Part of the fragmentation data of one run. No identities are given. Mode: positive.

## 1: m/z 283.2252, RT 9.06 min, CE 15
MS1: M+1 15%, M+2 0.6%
ions = {121.098: 24, 134.046: 17, 134.099: 100, 135.100: 25, 145.100: 19, 152.926: 25, 185.083: 25, 188.123: 34, 209.874: 19, 215.894: 31, 235.929: 41, 243.191: 23, 246.034: 19, 267.048: 40, 268.005: 17, 270.141: 41, 283.228: 75}

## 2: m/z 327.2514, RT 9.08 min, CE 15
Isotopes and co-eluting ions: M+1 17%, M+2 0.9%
ions = {121.068: 62, 143.083: 41, 155.072: 38, 171.084: 38, 192.960: 41, 209.877: 49, 227.867: 36, 235.895: 44, 259.709: 100, 261.145: 67, 311.217: 67, 327.252: 41}

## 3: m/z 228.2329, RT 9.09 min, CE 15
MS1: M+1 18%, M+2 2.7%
ions = {117.067: 61, 148.086: 52, 158.085: 100, 162.103: 90, 167.145: 55, 183.094: 97, 187.028: 87, 190.108: 58, 196.215: 74, 216.098: 52}

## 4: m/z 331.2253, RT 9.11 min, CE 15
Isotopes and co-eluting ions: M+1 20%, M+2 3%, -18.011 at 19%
ions = {102.001: 30, 115.060: 41, 124.944: 43, 125.017: 43, 132.984: 34, 155.085: 36, 164.057: 33, 173.042: 30, 182.937: 80, 184.088: 100, 204.865: 32, 206.075: 58, 206.926: 29, 208.251: 45, 209.799: 41, 209.815: 39, 210.105: 46, 210.769: 46, 212.238: 30, 223.256: 36, 225.127: 32, 234.008: 29, 245.306: 35, 253.310: 30, 257.926: 32, 263.755: 68, 267.991: 33, 273.044: 74, 299.831: 35, 304.915: 45, 309.366: 57, 314.344: 32, 321.033: 32, 321.174: 36, 322.382: 62, 331.229: 64}

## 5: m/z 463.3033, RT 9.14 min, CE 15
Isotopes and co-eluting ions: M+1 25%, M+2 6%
ions = {107.051: 6, 133.084: 7, 211.061: 7, 215.093: 5, 227.195: 5, 234.806: 4, 271.160: 7, 272.167: 11, 299.261: 5, 323.273: 7, 337.162: 4, 339.158: 7, 364.179: 14, 365.196: 7, 385.184: 8, 385.293: 5, 405.341: 5, 449.447: 7, 463.299: 100}

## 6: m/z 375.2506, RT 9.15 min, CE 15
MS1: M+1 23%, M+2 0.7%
ions = {117.995: 12, 120.082: 19, 184.889: 43, 205.184: 26, 209.201: 17, 250.113: 11, 252.967: 12, 271.103: 15, 306.165: 18, 335.122: 13, 375.248: 100}

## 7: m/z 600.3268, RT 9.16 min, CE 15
ions = {106.954: 82, 132.091: 100, 147.075: 76, 149.056: 70, 201.867: 45, 301.702: 70, 312.298: 58, 316.860: 88, 338.838: 48, 345.231: 58, 366.403: 42, 382.789: 61, 385.178: 58, 386.805: 70, 403.788: 82, 421.063: 58, 438.698: 55, 461.246: 55, 506.677: 45, 536.265: 61}

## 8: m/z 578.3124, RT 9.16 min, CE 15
ions = {112.894: 41, 135.006: 64, 166.087: 41, 184.887: 55, 207.073: 57, 210.931: 43, 222.907: 82, 225.131: 52, 243.881: 57, 250.909: 34, 260.862: 57, 267.268: 32, 327.863: 43, 365.237: 36, 382.318: 45, 392.206: 43, 407.206: 36, 411.245: 89, 443.203: 34, 446.790: 93, 448.859: 61, 465.325: 50, 490.376: 66, 492.294: 32, 492.385: 100, 493.027: 66, 578.308: 41}

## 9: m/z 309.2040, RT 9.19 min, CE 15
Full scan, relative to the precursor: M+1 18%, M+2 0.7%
ions = {100.090: 32, 101.944: 34, 120.852: 33, 121.853: 46, 132.831: 45, 132.867: 33, 141.141: 36, 142.161: 34, 150.019: 56, 154.871: 38, 157.931: 32, 160.872: 32, 163.827: 38, 174.080: 60, 182.072: 37, 191.814: 47, 201.777: 32, 215.990: 37, 217.176: 36, 218.124: 34, 218.973: 55, 223.858: 33, 228.126: 48, 231.939: 37, 233.127: 41, 233.739: 78, 254.171: 34, 258.268: 41, 262.104: 45, 263.841: 45, 270.966: 47, 281.000: 41, 281.744: 64, 288.298: 47, 296.039: 42, 309.206: 100}

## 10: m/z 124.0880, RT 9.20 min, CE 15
ions = {124.086: 100, 124.090: 43}

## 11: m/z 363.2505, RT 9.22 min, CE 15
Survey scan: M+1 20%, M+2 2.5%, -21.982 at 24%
ions = {124.935: 47, 127.052: 39, 129.994: 56, 141.091: 55, 172.109: 42, 209.083: 42, 224.030: 47, 244.889: 69, 249.168: 100, 254.164: 58, 303.839: 58, 317.160: 53, 344.845: 67, 363.250: 44}

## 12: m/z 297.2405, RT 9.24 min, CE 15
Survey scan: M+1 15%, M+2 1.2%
ions = {104.125: 53, 109.922: 60, 115.967: 40, 118.161: 68, 119.086: 70, 121.078: 58, 128.078: 45, 149.131: 52, 152.864: 48, 159.082: 80, 160.815: 48, 170.168: 40, 173.854: 82, 183.088: 42, 210.116: 60, 229.743: 73, 230.769: 37, 231.986: 38, 233.121: 57, 234.173: 42, 246.784: 48, 247.216: 38, 256.095: 90, 256.136: 53, 260.063: 38, 260.796: 95, 263.994: 53, 272.011: 100, 279.205: 68, 280.218: 47, 281.955: 40, 283.873: 78, 284.150: 50, 285.198: 52, 289.344: 40, 292.065: 37}

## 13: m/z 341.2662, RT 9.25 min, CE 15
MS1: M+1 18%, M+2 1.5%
ions = {138.990: 2, 154.965: 2, 166.943: 4, 171.148: 2, 196.018: 7, 206.875: 2, 224.922: 4, 241.993: 2, 248.034: 2, 256.264: 3, 256.973: 2, 266.285: 4, 270.223: 3, 270.811: 4, 271.111: 3, 271.160: 4, 281.269: 3, 297.296: 3, 306.820: 7, 314.342: 2, 324.275: 3, 325.020: 3, 325.137: 4, 326.257: 3, 337.321: 6, 341.265: 100}

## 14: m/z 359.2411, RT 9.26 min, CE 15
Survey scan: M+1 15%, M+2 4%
ions = {105.034: 6, 129.980: 7, 211.148: 9, 217.991: 6, 224.031: 10, 240.272: 5, 267.078: 13, 268.302: 5, 302.819: 5, 314.993: 6, 315.139: 5, 327.970: 5, 337.910: 6, 340.755: 4, 359.240: 100}

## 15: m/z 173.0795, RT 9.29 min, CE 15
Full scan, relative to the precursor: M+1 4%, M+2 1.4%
ions = {119.072: 100, 145.083: 71, 160.111: 93, 161.094: 71, 162.113: 75}

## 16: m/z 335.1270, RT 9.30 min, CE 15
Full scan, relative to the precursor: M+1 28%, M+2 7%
ions = {109.041: 28, 120.090: 65, 138.137: 30, 146.081: 32, 184.081: 55, 184.884: 34, 184.890: 25, 187.111: 30, 200.868: 67, 206.001: 30, 258.823: 75, 261.122: 37, 271.247: 53, 295.136: 49, 335.123: 100}

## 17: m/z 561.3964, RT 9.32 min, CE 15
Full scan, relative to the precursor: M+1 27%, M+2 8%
ions = {104.112: 1, 111.916: 1, 204.047: 1, 205.121: 1, 216.881: 1, 231.984: 1, 251.205: 1, 259.189: 1, 263.273: 2, 270.946: 1, 271.044: 1, 278.860: 1, 290.350: 1, 301.277: 1, 321.072: 1, 343.752: 1, 360.199: 2, 360.717: 1, 382.946: 1, 418.230: 1, 430.379: 1, 444.451: 1, 477.864: 1, 478.685: 1, 488.440: 1, 494.709: 1, 504.846: 2, 511.299: 1, 519.203: 1, 528.818: 1, 533.326: 1, 538.541: 1, 546.758: 1, 548.201: 1, 552.531: 1, 561.396: 100}

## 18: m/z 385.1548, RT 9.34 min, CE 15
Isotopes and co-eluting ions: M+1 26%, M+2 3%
ions = {166.087: 49, 173.078: 45, 184.889: 62, 194.952: 55, 218.222: 70, 261.892: 51, 275.178: 32, 283.815: 57, 300.183: 45, 300.779: 100, 302.678: 55, 302.921: 47, 316.801: 40, 326.831: 38, 329.695: 81, 343.126: 83, 343.218: 40, 344.081: 40, 344.221: 53, 371.194: 38, 371.224: 77, 378.976: 32}

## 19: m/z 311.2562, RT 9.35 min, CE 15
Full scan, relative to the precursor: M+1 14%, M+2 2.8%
ions = {119.885: 63, 144.092: 100, 156.081: 47, 160.086: 60, 168.095: 87, 185.134: 80, 190.097: 70, 203.109: 80, 218.755: 50, 231.176: 53, 250.877: 57, 269.041: 76, 297.341: 57, 311.256: 62}

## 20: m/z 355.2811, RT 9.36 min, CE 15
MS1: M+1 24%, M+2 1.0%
ions = {117.071: 10, 153.127: 9, 168.066: 4, 182.884: 6, 183.094: 5, 186.053: 4, 197.081: 4, 198.113: 4, 222.110: 4, 243.152: 5, 254.133: 9, 263.173: 6, 288.148: 7, 296.314: 11, 297.175: 7, 314.058: 6, 317.991: 5, 340.254: 14, 342.224: 4, 355.281: 100}

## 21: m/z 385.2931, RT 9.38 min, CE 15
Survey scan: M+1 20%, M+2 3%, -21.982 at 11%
ions = {103.908: 3, 116.962: 4, 136.182: 2, 141.018: 2, 148.105: 2, 148.979: 2, 160.088: 2, 177.934: 2, 191.943: 2, 201.913: 2, 208.806: 2, 233.278: 2, 249.115: 3, 265.885: 3, 269.705: 2, 274.266: 3, 274.767: 4, 280.161: 3, 294.146: 2, 308.251: 2, 310.714: 2, 316.856: 3, 317.207: 3, 320.340: 2, 321.764: 2, 327.099: 2, 333.190: 2, 338.059: 2, 347.165: 2, 348.870: 2, 360.367: 2, 367.678: 2, 369.659: 2, 371.103: 3, 378.809: 3, 385.293: 100}

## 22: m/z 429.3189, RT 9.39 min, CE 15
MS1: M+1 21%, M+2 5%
ions = {132.139: 4, 144.094: 11, 156.186: 4, 157.165: 7, 158.960: 6, 159.970: 10, 163.148: 6, 164.893: 8, 169.066: 6, 170.947: 10, 199.016: 4, 200.849: 5, 209.014: 4, 243.055: 6, 255.235: 5, 259.171: 6, 262.013: 4, 264.991: 5, 277.728: 5, 284.843: 4, 311.288: 10, 311.301: 4, 312.298: 6, 321.180: 6, 324.072: 4, 326.968: 4, 332.837: 14, 338.087: 5, 356.180: 4, 364.788: 7, 369.815: 4, 371.158: 4, 406.931: 4, 410.302: 5, 419.817: 6, 429.321: 100}

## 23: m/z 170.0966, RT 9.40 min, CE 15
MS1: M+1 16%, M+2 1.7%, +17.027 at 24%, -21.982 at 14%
ions = {104.051: 100, 125.074: 23, 125.964: 37, 128.060: 31, 130.064: 63, 143.077: 31, 152.062: 85, 156.078: 29, 157.090: 23, 158.085: 35, 158.094: 23, 170.094: 37}

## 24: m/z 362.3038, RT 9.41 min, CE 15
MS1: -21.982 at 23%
ions = {121.100: 36, 159.966: 25, 177.987: 25, 184.888: 35, 194.117: 41, 202.889: 41, 203.051: 100, 217.044: 37, 221.151: 25, 225.013: 25, 250.090: 39, 271.091: 42, 282.157: 42, 291.163: 46, 300.885: 27, 321.401: 41, 322.275: 47, 322.821: 66, 344.177: 25, 345.933: 54, 362.300: 36}

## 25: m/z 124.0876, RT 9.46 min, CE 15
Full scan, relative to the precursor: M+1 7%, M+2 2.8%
ions = {100.019: 44, 100.953: 59, 101.084: 66, 101.964: 78, 112.923: 100, 113.026: 50, 118.886: 66, 119.862: 59, 120.077: 49, 120.960: 53, 124.089: 44}

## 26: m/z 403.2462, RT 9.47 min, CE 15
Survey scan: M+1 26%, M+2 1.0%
ions = {121.102: 14, 136.076: 7, 137.169: 8, 155.090: 9, 176.106: 8, 201.029: 9, 209.107: 18, 213.833: 13, 218.841: 16, 219.961: 9, 249.251: 18, 261.244: 13, 267.095: 26, 273.924: 10, 276.751: 8, 277.171: 12, 283.261: 26, 284.271: 15, 292.100: 14, 310.969: 15, 331.210: 8, 336.185: 9, 338.687: 8, 345.240: 13, 345.275: 8, 346.749: 20, 348.979: 7, 366.419: 13, 369.239: 7, 371.430: 8, 375.248: 18, 376.255: 7, 377.994: 9, 379.412: 9, 403.249: 100}

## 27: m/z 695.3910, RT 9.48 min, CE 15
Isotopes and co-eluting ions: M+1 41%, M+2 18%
ions = {114.890: 6, 143.089: 6, 147.119: 20, 156.134: 7, 173.031: 5, 251.118: 6, 300.797: 5, 337.022: 21, 347.973: 7, 350.216: 6, 368.424: 7, 373.235: 5, 374.872: 5, 384.182: 5, 386.787: 6, 395.127: 5, 409.263: 5, 431.327: 8, 469.120: 10, 475.789: 7, 476.848: 7, 482.921: 8, 510.303: 6, 525.178: 13, 525.193: 10, 526.183: 8, 553.981: 5, 581.246: 87, 582.231: 8, 582.245: 26, 583.243: 5, 609.123: 6, 637.302: 100, 637.325: 17, 638.302: 10, 695.384: 8}

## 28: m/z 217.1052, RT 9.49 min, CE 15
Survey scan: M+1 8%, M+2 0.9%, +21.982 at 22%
ions = {109.105: 80, 115.056: 75, 123.166: 88, 131.070: 90, 134.070: 100, 143.076: 41, 147.042: 39, 147.093: 59, 149.021: 61, 149.083: 61, 149.110: 71, 156.071: 46, 160.101: 71, 174.104: 68, 217.104: 33}

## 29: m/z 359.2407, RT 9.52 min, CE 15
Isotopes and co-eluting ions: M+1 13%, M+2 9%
ions = {100.933: 7, 111.905: 6, 136.153: 5, 145.115: 5, 158.910: 4, 158.965: 3, 161.852: 4, 163.971: 4, 194.142: 6, 198.117: 5, 213.071: 5, 217.105: 6, 220.959: 6, 233.047: 4, 253.070: 4, 253.856: 5, 260.009: 4, 260.200: 4, 270.029: 4, 273.735: 6, 275.141: 4, 291.700: 5, 294.792: 4, 299.327: 4, 301.745: 4, 301.911: 4, 303.876: 4, 308.079: 7, 316.277: 4, 329.163: 6, 337.413: 4, 341.026: 6, 343.088: 6, 344.673: 5, 344.889: 5, 359.242: 100}

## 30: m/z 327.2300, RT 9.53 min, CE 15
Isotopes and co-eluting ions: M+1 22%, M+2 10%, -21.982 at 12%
ions = {117.071: 35, 139.058: 42, 147.087: 24, 148.089: 38, 154.968: 37, 161.088: 35, 162.066: 38, 168.070: 28, 182.118: 32, 186.220: 100, 187.069: 28, 194.851: 48, 194.965: 41, 196.109: 20, 198.079: 24, 202.123: 24, 204.956: 46, 205.073: 25, 209.123: 48, 216.027: 63, 218.122: 34, 226.145: 39, 226.217: 20, 227.078: 36, 229.049: 27, 244.825: 20, 245.155: 34, 246.123: 25, 255.313: 29, 268.730: 21, 293.713: 24, 301.866: 71, 315.253: 24}

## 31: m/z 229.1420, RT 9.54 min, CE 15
ions = {117.057: 42, 119.058: 30, 132.066: 72, 132.080: 73, 133.087: 38, 139.058: 55, 144.053: 64, 146.022: 45, 147.093: 28, 148.052: 60, 148.087: 32, 152.044: 51, 158.091: 42, 159.092: 40, 162.072: 36, 164.144: 70, 174.083: 45, 174.126: 55, 179.082: 32, 185.086: 100, 186.132: 34, 189.113: 51, 217.112: 38}

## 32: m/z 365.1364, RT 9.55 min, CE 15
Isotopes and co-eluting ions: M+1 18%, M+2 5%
ions = {117.944: 52, 128.953: 39, 137.086: 50, 147.120: 86, 163.076: 69, 166.986: 55, 184.890: 45, 186.987: 43, 187.113: 79, 205.119: 36, 205.128: 45, 228.114: 83, 236.067: 45, 263.134: 64, 281.117: 33, 282.866: 43, 300.131: 40, 309.135: 55, 327.222: 100, 327.962: 67, 338.188: 48, 348.208: 50}

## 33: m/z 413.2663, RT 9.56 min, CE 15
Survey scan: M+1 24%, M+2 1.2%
ions = {135.006: 44, 146.019: 74, 186.915: 21, 197.122: 37, 201.860: 29, 231.996: 21, 234.935: 28, 236.134: 29, 268.895: 22, 271.173: 26, 290.118: 50, 295.082: 35, 301.141: 50, 311.185: 28, 327.223: 28, 331.188: 28, 339.254: 25, 345.232: 21, 354.183: 24, 370.188: 60, 371.169: 100, 372.231: 29, 376.392: 41, 383.117: 38, 398.100: 35}

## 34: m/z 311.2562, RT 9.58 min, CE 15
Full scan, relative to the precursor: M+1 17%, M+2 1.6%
ions = {101.962: 5, 102.893: 4, 104.876: 4, 105.879: 3, 131.043: 5, 131.092: 5, 135.112: 4, 138.144: 3, 151.053: 7, 159.106: 4, 160.161: 5, 167.186: 5, 178.227: 4, 179.060: 4, 179.112: 7, 188.060: 4, 191.084: 3, 220.251: 6, 227.928: 5, 227.984: 4, 231.118: 4, 239.088: 3, 247.993: 5, 254.883: 5, 256.217: 4, 258.718: 7, 259.855: 6, 266.832: 6, 281.130: 6, 287.093: 4, 292.716: 4, 295.674: 3, 304.363: 4, 308.367: 5, 311.253: 100, 311.260: 43}

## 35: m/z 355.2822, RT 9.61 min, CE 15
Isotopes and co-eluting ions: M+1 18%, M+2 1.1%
ions = {164.920: 2, 174.100: 2, 175.109: 2, 184.889: 6, 192.085: 3, 204.005: 4, 211.989: 3, 234.807: 6, 244.147: 2, 253.167: 7, 255.097: 2, 262.271: 5, 273.931: 3, 279.062: 3, 286.148: 8, 308.893: 3, 314.929: 3, 317.206: 6, 352.160: 2, 355.282: 100}

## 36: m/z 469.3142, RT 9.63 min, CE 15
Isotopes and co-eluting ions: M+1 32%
ions = {112.899: 12, 175.130: 17, 185.140: 12, 196.984: 13, 200.862: 27, 201.863: 20, 211.003: 12, 217.085: 15, 240.068: 15, 254.858: 25, 265.964: 21, 298.143: 25, 313.962: 12, 319.110: 16, 325.275: 15, 348.792: 12, 358.736: 12, 364.777: 16, 381.207: 21, 392.180: 12, 427.289: 16, 437.326: 12, 469.311: 100}

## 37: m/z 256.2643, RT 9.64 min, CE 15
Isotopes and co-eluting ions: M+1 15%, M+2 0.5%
ions = {100.075: 12, 133.065: 18, 136.105: 10, 154.060: 17, 154.971: 9, 156.072: 19, 157.105: 15, 171.069: 12, 176.094: 17, 181.077: 11, 186.908: 7, 215.132: 10, 234.089: 29, 241.144: 11, 253.828: 7, 256.263: 100}

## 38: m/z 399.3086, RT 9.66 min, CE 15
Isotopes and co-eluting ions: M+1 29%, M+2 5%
ions = {111.855: 2, 121.998: 2, 136.102: 2, 153.094: 2, 160.119: 2, 170.890: 2, 184.186: 2, 192.036: 2, 209.799: 2, 219.930: 4, 229.080: 2, 241.178: 2, 253.137: 3, 259.113: 2, 283.263: 4, 284.268: 2, 292.085: 2, 292.896: 2, 307.170: 2, 310.129: 2, 328.075: 3, 341.217: 2, 349.830: 2, 354.792: 2, 357.115: 2, 359.316: 2, 362.305: 2, 367.920: 2, 369.344: 2, 370.221: 2, 372.121: 3, 387.742: 3, 388.388: 2, 391.984: 2, 396.796: 3, 399.308: 100}

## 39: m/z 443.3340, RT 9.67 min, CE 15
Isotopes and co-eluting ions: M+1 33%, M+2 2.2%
ions = {106.953: 3, 146.095: 3, 149.925: 3, 157.178: 2, 158.966: 3, 159.152: 7, 162.905: 4, 174.009: 3, 180.039: 2, 182.893: 3, 184.892: 9, 192.785: 3, 226.945: 4, 244.877: 3, 254.138: 4, 270.071: 4, 283.126: 3, 285.184: 3, 300.886: 3, 311.292: 3, 325.828: 7, 327.258: 3, 328.964: 2, 329.209: 2, 343.170: 4, 360.041: 3, 372.229: 2, 372.307: 2, 374.076: 3, 378.107: 3, 385.749: 2, 389.746: 2, 398.720: 2, 424.311: 4, 437.462: 3, 443.331: 100}

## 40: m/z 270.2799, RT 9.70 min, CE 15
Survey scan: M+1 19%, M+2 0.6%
ions = {146.097: 47, 158.096: 62, 173.069: 68, 173.107: 44, 185.134: 94, 192.186: 71, 199.087: 59, 201.113: 62, 203.187: 44, 211.109: 100, 215.126: 56, 216.148: 44, 240.230: 41, 243.162: 41}

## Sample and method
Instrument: Waters SYNAPT G2-S
